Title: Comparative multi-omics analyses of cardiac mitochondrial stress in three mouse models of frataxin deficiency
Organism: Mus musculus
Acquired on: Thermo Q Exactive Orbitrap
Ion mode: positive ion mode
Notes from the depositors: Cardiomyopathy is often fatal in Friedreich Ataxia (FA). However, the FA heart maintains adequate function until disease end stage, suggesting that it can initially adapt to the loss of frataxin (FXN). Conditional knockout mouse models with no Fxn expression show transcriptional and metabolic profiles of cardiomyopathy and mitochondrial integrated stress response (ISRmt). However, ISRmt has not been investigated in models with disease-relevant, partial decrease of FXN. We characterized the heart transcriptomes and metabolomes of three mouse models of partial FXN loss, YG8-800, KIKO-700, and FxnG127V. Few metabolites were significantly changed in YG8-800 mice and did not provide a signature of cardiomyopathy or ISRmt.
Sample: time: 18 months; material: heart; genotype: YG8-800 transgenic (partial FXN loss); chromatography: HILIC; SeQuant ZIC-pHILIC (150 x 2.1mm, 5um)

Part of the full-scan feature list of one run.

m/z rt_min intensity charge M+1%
210.050 6.76 5.6e5 1 9
166.086 6.78 1.2e7 1 10
120.081 6.78 3.3e6 1 9
151.144 6.80 1.2e7 1 0
76.076 6.80 7.6e6 1 4
152.147 6.80 7.4e5 1 5
215.139 6.88 8.7e5 - -
123.055 6.91 9.9e5 - -
204.131 6.95 1.6e6 - -
81.045 6.95 1.4e6 - -
204.136 6.95 9.1e5 - -
205.121 6.97 1.1e6 - -
144.102 6.97 8.1e5 - -
204.123 6.99 3.4e8 1 10
407.238 6.99 5.1e6 1 19
118.086 6.99 4.9e6 - -
226.105 6.99 2.9e6 1 11
132.102 7.01 1.4e7 1 6
86.096 7.01 1.3e6 1 6
145.049 7.01 7.2e5 1 4
85.028 7.01 6.9e5 1 4
204.115 7.03 2.3e6 1 9
204.110 7.03 8.7e5 1 22
83.060 7.05 4.9e6 - -
165.051 7.05 1.5e6 - -
321.201 7.05 5.1e5 - -
118.086 7.07 3.7e7 - -
182.048 7.09 4.6e5 1 8
114.091 7.11 8.3e5 - -
118.086 7.16 6.7e7 1 0
176.139 7.16 5.5e6 1 8
119.089 7.16 3.6e6 1 3
165.051 7.16 1.5e6 - -
196.133 7.16 1.2e6 1 12
257.147 7.16 5.0e5 1 12
140.068 7.18 1.6e6 1 6
81.045 7.18 1.5e6 - -
123.055 7.18 1.0e6 - -
137.046 7.24 4.5e6 1 6
218.138 7.24 1.1e6 1 11
332.096 7.24 5.5e5 1 15
264.081 7.24 4.9e5 1 10
220.118 7.26 6.7e6 1 9
242.099 7.26 4.5e6 1 9
291.069 7.26 3.6e6 1 11
269.088 7.26 1.6e6 1 11
307.043 7.26 8.5e5 1 12
83.060 7.28 3.8e6 - -
81.045 7.28 1.4e6 - -
248.149 7.34 1.6e7 1 12
132.102 7.34 1.0e7 1 5
86.096 7.34 1.1e6 1 5
155.054 7.34 7.0e5 - -
176.128 7.43 6.1e6 1 9
162.076 7.45 1.5e6 1 6
138.055 7.50 4.0e6 1 7
128.953 7.54 5.1e5 - -
171.076 7.56 9.0e5 1 7
166.086 7.61 4.2e6 1 9
114.091 7.63 8.1e5 - -
141.066 7.65 1.2e6 1 5
205.097 7.72 2.5e6 1 12
188.070 7.72 1.5e6 1 12
112.050 7.72 5.3e5 1 6
266.074 7.74 8.7e5 1 9
244.093 7.74 7.3e5 1 10
150.058 7.76 7.1e6 1 6
133.032 7.76 8.4e5 1 4
282.119 7.76 4.7e5 1 11
81.045 7.78 1.3e6 - -
83.060 7.85 2.3e6 - -
165.051 7.87 1.6e6 - -
81.045 7.87 1.2e6 - -
166.107 7.96 4.7e5 1 7
196.097 8.00 1.5e6 1 11
123.055 8.00 9.7e5 - -
104.070 8.04 1.3e6 1 4
176.128 8.09 3.1e6 1 8
130.086 8.11 1.6e6 1 6
83.060 8.15 2.2e6 - -
104.107 8.21 1.3e6 - -
171.113 8.21 7.3e5 - -
184.064 8.23 1.1e6 1 6
189.073 8.28 1.1e6 1 6
118.086 8.32 1.4e7 1 6
170.092 8.32 3.1e6 1 9
72.081 8.32 7.2e5 1 5
104.107 8.36 1.7e7 1 8
241.154 8.36 2.5e6 1 13
81.045 8.36 1.3e6 - -
160.097 8.38 2.1e6 1 7
117.074 8.38 9.7e5 1 8
205.118 8.38 5.6e5 1 8
186.087 8.38 5.2e5 1 8
116.070 8.40 1.7e7 1 0
104.107 8.42 2.6e7 1 0
117.074 8.45 8.9e5 1 9
114.066 8.49 6.6e5 - -
206.077 8.51 1.1e6 - -
160.133 8.57 1.6e6 - -
229.154 8.59 1.4e8 1 12
230.152 8.59 1.0e6 - -
251.136 8.59 7.5e5 1 12
229.166 8.63 1.0e6 1 9
229.164 8.63 8.1e5 1 12
83.060 8.65 5.1e6 - -
81.045 8.65 1.4e6 - -
105.042 8.65 5.2e5 - -
146.117 8.68 5.1e5 - -
83.060 8.76 3.8e6 - -
162.105 8.76 1.4e6 - -
160.125 8.78 5.5e5 2 13
162.123 8.78 4.5e5 - -
163.109 8.80 9.8e5 1 5
162.112 8.82 2.7e8 1 8
160.133 8.82 2.1e8 1 0
161.136 8.82 1.8e7 1 3
104.107 8.82 7.8e6 - -
321.238 8.82 3.2e6 1 17
123.055 8.82 1.1e6 - -
83.060 8.84 3.8e6 - -
184.094 8.84 1.8e6 1 7
323.217 8.84 1.3e6 1 18
319.258 8.84 7.0e5 1 18
146.117 8.88 8.7e6 1 8
168.101 8.88 2.2e6 1 9
265.212 8.90 4.0e6 1 12
114.066 8.90 6.8e5 - -
263.232 8.90 5.5e5 1 16
104.107 8.92 1.6e8 1 6
81.045 8.92 1.2e6 - -
105.104 8.92 5.9e5 - -
243.183 8.92 4.3e5 - -
124.076 8.94 6.8e5 - -
182.081 8.96 3.1e6 1 10
165.051 8.96 2.5e6 1 10
136.076 8.96 4.9e5 1 9
106.086 9.07 1.8e6 - -
86.096 9.07 1.4e6 1 5
139.050 9.07 5.0e5 - -
170.092 9.09 4.3e6 - -
126.102 9.11 3.7e6 1 6
357.213 9.14 2.9e6 1 16
170.092 9.18 1.1e7 1 8
106.086 9.18 9.2e6 1 0
118.086 9.24 2.4e6 1 6
175.108 9.29 5.6e5 1 7
125.071 9.29 4.3e5 1 8
234.077 9.36 8.7e5 1 7
176.128 9.40 1.7e6 1 8
104.070 9.40 9.8e5 - -
83.060 9.51 1.5e6 - -
114.066 9.58 8.0e5 - -
171.113 9.60 8.1e5 1 8
262.128 9.64 6.4e6 1 11
808.145 9.66 4.7e5 1 29
786.163 9.68 2.0e6 1 36
123.055 9.70 1.2e6 - -
81.045 9.73 9.9e5 - -
241.129 9.75 7.7e5 - -
154.058 9.77 2.2e6 - -
280.091 9.77 1.3e6 1 10
83.060 9.79 3.4e6 - -
651.318 9.81 4.9e5 1 31
90.055 9.83 8.0e6 - -
258.110 9.85 4.4e7 1 8
389.179 9.87 4.3e6 1 12
520.249 9.87 5.1e5 1 24
154.058 9.89 3.7e6 1 5
132.085 9.89 1.1e6 - -
132.117 9.89 7.0e5 - -
72.055 9.89 6.2e5 - -
83.060 9.91 3.7e6 - -
852.959 9.91 4.8e5 2 91
132.077 9.93 9.3e8 1 0
263.146 9.93 1.1e8 1 8
133.080 9.93 3.9e7 1 1
525.285 9.93 1.0e7 1 18
133.074 9.93 9.7e6 1 5
264.143 9.93 2.0e6 - -
136.048 9.93 1.2e6 - -
787.423 9.93 1.2e6 1 26
656.354 9.93 1.1e6 1 31
394.215 9.93 1.0e6 1 16
115.050 9.93 5.7e5 - -
87.079 9.95 6.7e5 - -
132.072 9.97 5.9e6 - -
918.493 9.97 5.2e5 2 55
114.066 9.99 8.3e6 - -
81.045 9.99 1.2e6 - -
132.086 9.99 7.6e5 - -
249.155 9.99 5.3e5 - -
90.055 10.01 1.8e7 - -
416.197 10.01 6.6e5 1 16
120.065 10.05 5.0e6 1 5
285.128 10.05 1.1e6 - -
230.095 10.07 4.8e6 1 9
343.164 10.07 1.3e6 1 12
186.106 10.07 1.3e6 1 8
245.106 10.07 1.1e6 1 9
